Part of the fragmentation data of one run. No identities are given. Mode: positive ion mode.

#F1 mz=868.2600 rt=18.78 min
mz,intensity
354.965,32
355.987,53
356.993,100
358.084,29
359.001,21
373.050,13
430.040,12
431.010,21
432.986,17
447.109,14
505.063,17
520.826,13
807.887,12
818.486,29
819.126,57
833.038,47
850.604,17
851.611,23

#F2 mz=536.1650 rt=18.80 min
mz,intensity
147.066,14
149.045,53
167.056,7
221.085,13
223.064,11
225.043,4
239.095,5
281.051,100
299.062,78
326.966,12
341.018,16
344.977,18
355.071,3
359.029,13
415.037,57
503.109,4

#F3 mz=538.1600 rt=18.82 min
mz,intensity
147.066,23
149.045,87
151.042,23
221.085,18
223.066,13
281.051,75
282.052,39
283.049,100
299.062,62
300.062,29
301.059,81
328.963,14
343.016,19
346.974,22
361.025,17
415.036,14
416.037,16
417.035,97

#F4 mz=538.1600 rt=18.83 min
mz,intensity
281.002,10
282.066,5
283.007,14
298.964,4
300.010,2
301.034,3
504.074,4
505.025,47
519.856,4
521.036,100

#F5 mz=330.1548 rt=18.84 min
mz,intensity
145.068,8
179.196,5
184.037,7
186.024,42
207.176,100
237.266,5
256.164,6
258.140,11
268.247,24
269.212,17
270.107,10
271.231,9
272.081,9
300.281,5
302.907,5
311.373,15
312.262,27
313.213,25

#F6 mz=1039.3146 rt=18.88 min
mz,intensity
278.212,100
309.138,23
312.078,32
355.138,24
397.317,29
577.046,23
616.648,42
619.587,26
708.840,33
811.454,37
834.768,22
845.770,26
922.946,24
985.967,23
994.369,23
998.208,44
1003.781,66
1021.700,79

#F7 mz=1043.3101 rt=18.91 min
mz,intensity
270.041,29
341.276,15
355.353,7
507.980,9
523.418,6
747.166,24
764.392,27
895.049,40
913.461,47
1011.727,16
1024.967,90
1025.817,55
1027.146,100
1028.101,80

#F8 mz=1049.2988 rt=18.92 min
mz,intensity
307.058,5
343.170,5
354.995,13
431.131,4
547.367,5
605.042,4
810.004,4
826.436,9
827.158,7
929.350,5
963.821,5
975.693,4
989.040,6
989.680,6
1008.289,5
1013.997,8
1031.188,8
1033.096,100

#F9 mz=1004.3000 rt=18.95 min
mz,intensity
357.045,31
432.232,42
448.011,22
505.164,29
968.463,70
969.248,100

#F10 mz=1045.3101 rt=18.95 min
mz,intensity
329.091,7
342.353,6
377.172,9
429.991,5
805.930,6
820.234,6
822.153,8
823.265,17
880.052,7
897.134,19
898.059,6
907.693,7
971.754,6
1009.798,7
1026.796,10
1027.758,10
1029.200,100
1030.180,24

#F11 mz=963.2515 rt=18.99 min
mz,intensity
281.049,12
299.131,11
429.186,27
503.077,23
525.348,6
544.423,7
705.592,7
828.866,7
829.618,8
889.117,7
903.285,9
904.368,10
917.096,9
927.636,21
928.784,9
945.000,27
945.857,100
946.825,48

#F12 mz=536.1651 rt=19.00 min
mz,intensity
147.066,14
149.045,50
167.056,7
221.085,13
223.064,10
225.043,3
239.096,5
281.051,100
299.062,72
326.966,11
341.018,16
344.977,16
355.070,3
359.029,13
415.037,52
503.107,3

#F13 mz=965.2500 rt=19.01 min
mz,intensity
281.145,19
309.279,20
431.197,16
521.660,16
577.384,15
631.536,16
635.703,22
649.359,23
876.752,22
893.862,21
907.653,17
908.703,20
910.634,16
929.359,29
930.534,45
946.698,22
947.707,100
948.643,55

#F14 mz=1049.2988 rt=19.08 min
mz,intensity
441.486,27
703.519,21
724.376,17
787.660,24
844.443,24
911.158,16
914.197,16
956.059,23
988.825,20
991.737,42
1007.250,25
1014.771,16
1022.416,32
1027.098,28
1030.812,91
1031.549,58
1033.247,100
1040.686,27

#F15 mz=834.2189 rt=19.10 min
mz,intensity
149.045,7
207.032,4
221.085,2
223.064,28
225.043,13
266.999,11
281.051,38
285.010,26
297.082,3
299.062,28
341.018,26
355.070,100
359.029,21
371.101,6
415.039,2
429.089,11

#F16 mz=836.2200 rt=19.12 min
mz,intensity
149.045,13
223.064,38
225.043,23
266.998,15
281.051,47
282.051,18
283.049,16
285.010,31
287.008,12
299.062,31
301.058,13
341.017,25
342.018,12
343.015,20
355.070,100
356.071,43
357.068,61
359.028,21

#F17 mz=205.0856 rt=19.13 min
mz,intensity
104.042,4
105.138,8
148.986,81
161.182,4
163.936,100
188.026,2
196.989,2

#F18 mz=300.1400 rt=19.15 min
mz,intensity
112.951,18
128.133,11
168.168,18
173.958,6
212.183,6
222.139,37
229.159,29
237.191,16
240.202,18
256.871,10
258.288,25
261.807,8
264.270,13
266.335,17
267.186,7
272.142,6
282.208,100
283.173,71

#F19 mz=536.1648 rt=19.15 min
mz,intensity
147.066,14
149.045,51
167.055,7
221.085,13
223.064,12
225.043,4
239.095,4
281.051,100
299.062,76
326.966,12
341.018,15
344.977,18
355.071,3
359.029,12
415.037,57
503.108,3

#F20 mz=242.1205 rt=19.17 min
mz,intensity
96.860,4
107.070,5
154.122,2
160.146,2
169.043,6
181.923,100
183.118,14
198.195,2
199.227,6
200.074,7
200.850,6
205.201,5
206.953,3
215.031,5
224.089,42
225.136,15

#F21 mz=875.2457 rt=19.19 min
mz,intensity
444.756,25
521.219,15
565.158,15
631.572,15
655.244,19
715.480,13
733.826,17
741.610,23
745.349,13
790.218,34
791.109,14
813.478,22
814.693,20
815.640,35
839.553,42
848.299,37
856.561,100
857.581,76

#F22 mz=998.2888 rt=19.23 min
mz,intensity
250.954,25
280.953,29
283.290,34
308.322,23
355.122,41
371.235,32
429.101,32
430.118,63
445.086,28
503.235,38
504.063,100
863.293,27
938.898,27
939.841,62
940.936,26
963.994,76
980.940,25
981.806,31

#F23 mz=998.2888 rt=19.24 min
mz,intensity
340.946,18
355.051,61
371.121,63
415.100,22
429.141,100
445.162,21
503.187,92
745.530,21
862.214,20
864.790,20
936.538,37
937.850,18
938.873,22
940.164,33
953.690,20
963.269,57
979.742,51
980.650,57

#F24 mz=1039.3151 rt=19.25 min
mz,intensity
266.920,16
411.147,23
840.505,16
901.390,19
903.720,16
905.558,20
951.018,21
951.716,16
954.425,36
965.022,21
979.249,20
979.966,17
986.853,48
1003.883,66
1004.797,24
1020.677,35
1021.625,100
1022.899,18

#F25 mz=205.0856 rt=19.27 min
mz,intensity
104.071,12
108.988,4
119.979,13
132.070,4
138.994,4
145.066,4
163.076,5
163.968,77
182.059,6
182.964,5
205.086,100

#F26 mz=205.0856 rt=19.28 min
mz,intensity
105.111,4
135.118,2
148.957,100
163.990,100
182.087,4
187.229,6
188.098,4

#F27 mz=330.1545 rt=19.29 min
mz,intensity
137.046,10
145.021,9
169.057,8
186.154,30
206.060,10
207.097,100
240.025,6
255.316,8
258.153,9
268.327,22
270.180,8
271.990,21
289.147,7
295.171,6
302.923,7
311.231,16
312.171,21
313.192,44

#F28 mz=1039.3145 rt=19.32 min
mz,intensity
338.956,23
532.540,20
709.237,43
727.542,19
853.374,25
869.855,27
905.403,49
911.581,38
923.469,26
973.463,23
980.004,32
981.199,79
987.768,51
997.617,30
1005.800,68
1014.347,34
1023.372,100
1024.001,24

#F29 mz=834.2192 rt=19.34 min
mz,intensity
149.045,6
207.032,4
223.064,30
225.043,15
266.999,14
281.051,38
285.010,28
297.083,3
299.062,27
341.018,22
355.070,100
359.029,18
371.101,5
415.038,2
429.089,8

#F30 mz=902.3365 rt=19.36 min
mz,intensity
220.926,4
281.005,61
298.932,8
341.078,9
429.038,58
503.084,100
519.085,4
615.614,4
725.101,6
740.252,16
741.190,71
841.832,7
842.919,13
857.688,5
866.591,5
875.572,10
883.871,9
884.771,20

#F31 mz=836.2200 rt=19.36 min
mz,intensity
223.064,38
225.044,22
266.999,14
281.051,43
282.052,16
283.048,19
285.010,34
286.010,12
299.061,32
300.061,12
301.060,13
341.017,21
343.015,16
355.070,100
356.071,49
357.068,65
359.029,20
361.026,13

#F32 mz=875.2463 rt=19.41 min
mz,intensity
503.265,37
589.650,38
599.151,20
601.512,45
619.428,22
682.665,21
739.666,22
744.719,30
757.833,22
770.557,33
812.265,21
814.664,63
816.718,38
838.695,39
841.192,24
856.573,59
857.491,100
858.312,24

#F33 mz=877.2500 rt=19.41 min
mz,intensity
306.977,64
489.339,30
521.196,22
627.517,22
635.328,20
647.520,22
686.620,20
741.126,43
743.679,35
747.506,21
798.452,19
815.661,33
816.684,30
829.496,29
842.525,23
847.190,25
858.735,90
859.626,100

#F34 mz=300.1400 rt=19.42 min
mz,intensity
128.038,10
138.017,15
153.084,5
198.249,6
198.855,18
200.228,18
207.261,6
214.059,6
222.090,9
226.095,12
229.217,22
230.174,5
240.070,5
244.211,6
252.906,19
256.164,8
282.151,100
283.151,77

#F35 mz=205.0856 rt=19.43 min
mz,intensity
104.071,10
105.074,6
119.979,8
160.114,4
163.969,82
182.058,5
182.964,5
186.051,4
205.086,100

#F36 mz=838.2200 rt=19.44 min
mz,intensity
223.064,36
225.046,25
281.051,36
282.052,18
283.049,33
285.009,26
286.011,20
287.007,32
299.062,28
300.063,16
301.058,30
343.016,25
355.070,55
356.072,45
357.067,100
358.069,51
359.062,43
361.027,23

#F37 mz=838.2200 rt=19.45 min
mz,intensity
343.048,35
344.060,33
355.105,59
356.086,37
357.098,66
371.210,42
372.186,52
373.074,91
374.086,49
375.081,29
429.981,33
431.074,100
432.119,40
433.120,33
447.196,61
448.124,43
449.211,36
791.480,48

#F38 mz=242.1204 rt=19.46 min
mz,intensity
82.957,2
154.058,4
157.078,4
158.988,4
166.014,5
181.962,100
182.879,7
184.156,3
195.000,2
196.051,6
199.126,2
201.047,3
206.155,5
206.873,2
214.137,5
221.915,2
224.026,33
225.119,15

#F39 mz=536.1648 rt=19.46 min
mz,intensity
147.066,13
149.045,53
167.056,7
221.085,14
223.064,11
225.043,4
239.095,4
281.051,100
299.062,77
326.966,12
341.018,16
344.977,18
355.070,3
359.029,12
415.037,56
503.108,3

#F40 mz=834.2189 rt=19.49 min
mz,intensity
149.045,6
207.034,3
223.064,27
225.044,15
266.999,12
281.051,37
285.010,27
297.081,3
299.062,30
341.018,23
355.070,100
359.029,18
371.102,6
429.088,9

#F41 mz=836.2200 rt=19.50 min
mz,intensity
223.064,35
225.045,16
266.997,13
281.051,50
282.052,20
283.048,20
285.010,39
287.007,15
299.061,39
300.063,20
301.061,17
341.017,27
343.015,12
355.070,100
356.071,54
357.067,83
359.029,19
361.029,13

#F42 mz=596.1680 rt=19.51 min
mz,intensity
147.066,4
149.045,19
167.056,2
221.085,36
225.043,3
239.095,12
266.999,14
281.051,22
285.010,31
299.062,18
326.966,4
344.977,5
355.070,100
400.985,18
415.037,10
418.995,6
489.056,2

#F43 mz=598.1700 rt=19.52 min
mz,intensity
149.045,23
221.085,37
222.085,10
223.081,15
239.095,11
266.999,10
281.051,18
283.049,13
285.010,20
286.010,9
287.007,16
299.062,13
301.059,10
355.070,67
356.071,36
357.068,100
402.983,19
417.036,13

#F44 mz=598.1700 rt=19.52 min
mz,intensity
221.088,3
281.052,3
283.098,3
355.016,54
356.013,37
357.009,100
579.018,9
580.361,2

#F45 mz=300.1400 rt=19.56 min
mz,intensity
97.118,20
100.060,20
125.950,17
133.065,11
141.990,11
145.148,11
165.067,22
168.914,24
176.968,12
212.194,17
225.016,12
227.004,58
240.180,23
246.289,24
254.157,12
264.105,23
272.023,12
283.125,100

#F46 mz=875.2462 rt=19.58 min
mz,intensity
353.216,18
547.434,16
577.279,19
687.717,14
690.569,19
735.710,13
787.573,22
801.701,14
803.900,12
815.684,37
832.578,13
838.793,20
839.737,23
840.559,26
845.781,12
856.829,100
857.621,49
858.624,38

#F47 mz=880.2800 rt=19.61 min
mz,intensity
280.970,12
341.033,14
355.040,100
356.107,58
357.032,84
371.157,12
429.149,23
430.142,10
431.093,14
445.144,11
447.071,12
504.126,16
505.093,26
579.116,15
801.007,10
816.253,22
817.081,70
862.818,11

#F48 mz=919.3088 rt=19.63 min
mz,intensity
592.682,25
699.541,26
733.699,27
734.549,28
771.449,31
782.395,22
783.528,23
816.864,32
834.443,24
858.480,42
859.457,76
860.547,23
861.349,30
872.719,28
876.898,21
883.123,33
900.691,50
901.666,100

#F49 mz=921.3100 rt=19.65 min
mz,intensity
382.683,18
416.262,15
534.317,19
675.070,21
680.495,15
715.568,20
731.508,11
734.606,17
736.407,14
762.877,12
835.964,13
858.384,13
860.700,50
862.653,14
863.402,15
902.574,16
903.643,100
904.619,26

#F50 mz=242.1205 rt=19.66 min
mz,intensity
133.095,3
151.022,3
181.914,100
183.125,7
184.204,3
200.081,9
201.033,5
205.173,3
206.140,5
214.154,3
223.161,10
224.169,28
225.173,12

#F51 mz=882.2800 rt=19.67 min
mz,intensity
112.915,64
146.175,75
159.998,100
160.048,73
184.883,73
229.017,72
302.860,74
344.021,100
452.510,88
723.230,88
781.869,73

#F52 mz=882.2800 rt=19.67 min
mz,intensity
343.042,14
355.111,63
356.119,46
357.014,100
358.086,38
359.050,22
360.257,12
430.094,18
431.078,21
505.012,28
506.212,12
507.111,19
581.084,16
818.428,15
819.244,91
822.179,15
863.797,13
864.682,28

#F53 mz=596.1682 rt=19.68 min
mz,intensity
147.066,5
149.045,17
221.084,34
225.042,2
239.095,12
266.999,13
281.051,22
285.010,30
299.062,16
326.966,3
344.977,5
355.070,100
400.985,18
415.037,11
418.995,7
489.058,2

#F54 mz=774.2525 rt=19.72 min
mz,intensity
147.066,2
149.045,8
207.032,3
221.085,4
223.064,16
225.043,9
266.999,12
281.051,30
285.010,30
297.082,3
299.062,23
341.018,31
355.070,100
359.029,26
371.101,5
415.038,3
429.088,10

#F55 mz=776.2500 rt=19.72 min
mz,intensity
149.045,19
223.064,21
266.999,19
281.051,35
283.049,16
285.011,35
286.010,13
287.007,17
299.062,29
341.018,37
342.019,14
343.016,25
355.070,100
356.071,60
357.068,97
359.029,26
360.032,14
361.028,21

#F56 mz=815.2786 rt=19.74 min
mz,intensity
114.925,8
120.003,8
121.923,8
224.166,8
274.749,10
300.981,9
375.216,11
387.760,10
724.676,8
783.257,10
796.577,100
797.578,60

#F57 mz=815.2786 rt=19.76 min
mz,intensity
419.260,3
587.562,4
633.037,3
643.625,3
685.391,5
715.550,3
727.697,3
752.702,3
753.813,3
755.019,3
755.668,8
756.766,3
757.686,5
780.696,3
796.580,100
797.521,90
798.208,4
799.499,3

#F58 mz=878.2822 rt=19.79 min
mz,intensity
265.023,11
281.136,16
341.020,16
355.014,100
414.880,10
429.103,22
445.155,18
502.997,24
577.127,12
747.592,10
793.491,9
814.137,12
815.205,30
817.578,13
818.564,11
859.873,18
860.557,60
861.649,39

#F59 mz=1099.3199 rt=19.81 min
mz,intensity
772.881,20
797.622,28
799.638,13
883.656,42
897.711,13
932.885,28
949.816,24
962.582,14
968.959,22
978.486,17
996.863,17
1007.813,36
1010.978,18
1039.781,28
1053.732,17
1077.625,30
1081.707,100
1082.868,13

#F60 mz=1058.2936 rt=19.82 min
mz,intensity
266.963,14
281.105,28
282.112,14
341.050,28
355.091,100
356.113,36
415.160,10
429.156,56
430.096,49
445.202,18
503.123,33
504.130,31
563.045,10
564.038,14
800.436,12
1022.372,13
1023.650,29
1024.283,13

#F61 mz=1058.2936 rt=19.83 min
mz,intensity
250.951,9
266.977,17
280.947,28
284.878,9
298.984,8
340.977,25
354.940,100
371.110,15
414.866,13
428.949,59
445.126,12
489.009,11
503.046,44
562.902,8
1020.429,11
1021.651,12
1023.141,28
1040.549,13

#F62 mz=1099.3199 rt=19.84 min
mz,intensity
406.258,35
539.964,41
657.602,35
665.649,68
670.342,47
813.837,44
941.693,49
965.429,41
981.080,49
985.108,46
1026.105,46
1039.011,100
1039.915,60
1041.403,53
1055.958,48
1063.026,75
1080.853,92
1091.427,37

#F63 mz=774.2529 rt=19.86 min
mz,intensity
149.045,9
221.084,4
223.064,14
225.043,7
239.095,2
266.999,11
281.051,26
285.009,25
299.061,22
341.018,30
355.070,100
359.029,26
371.102,5
415.039,3
429.088,10

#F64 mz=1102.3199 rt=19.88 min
mz,intensity
613.485,38
720.681,18
803.708,17
818.533,18
838.445,34
862.441,22
892.506,25
927.908,59
935.288,19
966.853,23
970.869,21
982.845,18
984.247,22
984.901,24
1042.296,20
1042.931,20
1083.878,100
1084.736,28

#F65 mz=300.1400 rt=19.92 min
mz,intensity
125.110,11
130.880,4
136.095,5
139.140,8
141.996,8
156.027,9
171.797,3
222.236,8
227.067,3
228.098,10
232.173,3
237.019,12
237.735,9
241.125,6
265.191,26
271.282,16
282.182,17
283.075,100

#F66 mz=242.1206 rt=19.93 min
mz,intensity
137.051,3
168.155,3
181.928,100
182.964,16
185.177,3
199.251,3
200.203,6
200.917,3
202.211,2
214.153,4
224.171,19
225.082,7

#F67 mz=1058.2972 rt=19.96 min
mz,intensity
281.041,38
355.102,86
356.033,67
429.043,45
430.094,42
475.965,29
490.092,31
563.033,100
564.101,60
712.182,36
728.266,31
785.149,31
802.224,34
998.779,28
1000.874,27
1023.615,29
1024.240,60
1041.812,34

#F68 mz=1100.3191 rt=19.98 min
mz,intensity
628.819,26
745.570,27
755.619,40
868.823,58
905.353,36
964.665,45
987.425,47
1016.344,33
1029.877,36
1039.666,37
1040.789,66
1041.692,71
1042.754,38
1068.798,34
1074.142,43
1082.906,71
1083.779,100
1084.561,35

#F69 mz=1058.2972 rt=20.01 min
mz,intensity
281.072,17
355.022,99
371.258,16
415.105,27
429.159,70
475.019,24
489.116,38
563.142,100
637.219,22
653.124,29
711.188,26
727.155,16
784.847,37
801.237,29
998.117,21
1021.247,17
1022.253,21
1023.120,70

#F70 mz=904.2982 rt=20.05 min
mz,intensity
224.987,10
276.952,23
281.155,12
355.081,100
429.067,14
445.142,21
503.145,26
519.104,9
577.012,28
635.316,9
799.277,24
844.258,30
845.788,26
868.077,16
869.125,82
885.788,22
886.796,22
887.689,87

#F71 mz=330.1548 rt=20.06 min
mz,intensity
145.105,13
186.058,21
258.098,2
330.156,100

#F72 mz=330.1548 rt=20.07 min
mz,intensity
125.098,5
145.108,14
169.124,9
177.086,9
183.037,10
186.077,37
197.054,6
207.089,100
253.135,7
255.198,7
267.273,9
270.176,9
272.283,16
288.273,7
295.189,7
311.332,15
312.247,28
313.253,42

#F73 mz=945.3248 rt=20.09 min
mz,intensity
757.650,30
758.786,16
772.806,16
779.774,15
825.596,17
840.861,18
854.449,16
859.943,18
882.728,16
885.037,35
886.045,82
887.421,28
898.694,37
908.967,19
910.031,29
926.776,100
927.679,94
928.565,42

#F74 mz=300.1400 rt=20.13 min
mz,intensity
97.047,17
112.970,13
136.066,14
153.047,24
168.106,31
226.191,17
239.870,15
245.094,16
254.188,57
257.047,14
258.082,16
258.947,24
264.898,27
266.136,21
268.122,16
282.134,100
283.079,88
283.885,21

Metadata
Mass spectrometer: LTQ Velos ETD
Method: LC-MS/MS lipidomics, positive mode
Run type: blank
Title: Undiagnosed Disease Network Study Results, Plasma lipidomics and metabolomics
